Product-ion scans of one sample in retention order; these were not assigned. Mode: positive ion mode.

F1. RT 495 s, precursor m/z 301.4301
187.068   6
215.063   3
217.046   13
231.099   3
241.044   4
255.104   4
257.072   2
265.071   10
266.060   3
283.074   100
284.105   16

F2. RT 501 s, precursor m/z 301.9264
149.081   5
163.092   15
187.099   10
191.052   6
201.088   5
215.052   6
217.022   17
227.082   12
241.070   6
243.095   6
255.133   5
257.120   10
265.102   13
266.048   4
267.096   4
283.083   100
284.089   24
285.062   15

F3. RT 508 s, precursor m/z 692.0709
354.018   6
372.059   10
373.056   20
374.062   7
375.082   3
430.510   4
430.988   4
602.074   6
628.126   5
646.132   3
648.166   4
654.116   17
655.133   11
656.111   3
672.151   100
673.113   43
674.148   18
675.136   3

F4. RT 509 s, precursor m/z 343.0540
145.053   9
162.085   9
184.104   30
198.993   15
240.212   45
241.131   14
268.022   9
288.039   8
297.322   9
307.100   7
308.272   11
314.084   12
316.285   8
323.127   16
324.211   9
325.091   100
326.110   22
341.272   8

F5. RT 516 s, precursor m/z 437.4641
169.041   2
259.102   2
303.069   100
304.029   15
312.053   2
372.037   6
372.985   3
407.092   3
417.172   12
417.989   7
419.108   7
435.947   3

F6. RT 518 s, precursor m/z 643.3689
291.109   20
299.143   31
335.080   9
563.189   9
565.120   9
571.185   9
581.189   16
589.030   13
589.236   13
590.110   10
599.283   10
600.211   10
607.163   38
608.229   16
619.092   8
624.126   11
625.186   100
626.148   35

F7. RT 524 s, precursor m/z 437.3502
159.037   8
243.137   6
256.201   7
287.244   7
303.077   100
303.969   7
342.116   6
347.241   6
372.039   27
373.015   16
373.874   7
390.996   11
403.265   7
409.491   6
417.217   11
417.982   25
419.106   12
420.232   6

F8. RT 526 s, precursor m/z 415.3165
119.119   100
120.050   6
127.096   11
133.071   15
247.046   4
258.710   4
259.071   5
277.047   10
279.085   6
295.081   35
324.235   5
341.050   8
370.193   3
391.046   5
395.207   6
396.175   12
397.079   26
398.264   9

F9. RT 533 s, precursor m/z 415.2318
119.110   100
133.166   11
257.804   12
269.116   13
272.241   15
279.137   18
295.033   14
324.339   26
324.656   11
340.989   16
354.241   14
370.084   15
371.211   18
392.981   12
396.107   21
397.203   48
398.009   17
412.210   11

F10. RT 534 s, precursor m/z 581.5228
255.120   22
303.039   4
304.110   9
305.104   95
306.123   12
307.076   5
349.204   9
375.154   100
376.155   17
377.153   5
424.097   6
425.143   55
426.110   13
427.084   5
561.797   5
562.101   5
563.215   6
564.205   5

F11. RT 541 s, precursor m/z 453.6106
175.131   5
187.094   81
188.170   21
197.071   12
199.130   5
201.070   8
212.107   42
213.100   20
225.097   6
226.173   8
227.132   12
269.135   5
271.126   4
283.161   4
297.257   8
355.222   100
356.223   26
435.410   9

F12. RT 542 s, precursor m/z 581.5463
299.149   8
305.058   18
320.209   7
349.165   26
371.085   8
375.154   100
376.223   11
377.160   7
425.181   20
535.584   13
547.167   10
551.990   10
563.200   23
564.148   12
564.828   9
565.169   14
565.647   12
574.214   10

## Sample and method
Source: Fungi
Instrument: amaZon X
Preparation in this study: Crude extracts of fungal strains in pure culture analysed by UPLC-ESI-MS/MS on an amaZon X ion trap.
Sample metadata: method: UPLC-ESI-MS/MS, amaZon X; material: crude extract of pure fungal culture; setting: root endosphere isolate
Data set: Metabolomics-based chemotaxonomy of root endophytic fungi - UPLC-ESI-MS/MS dataset
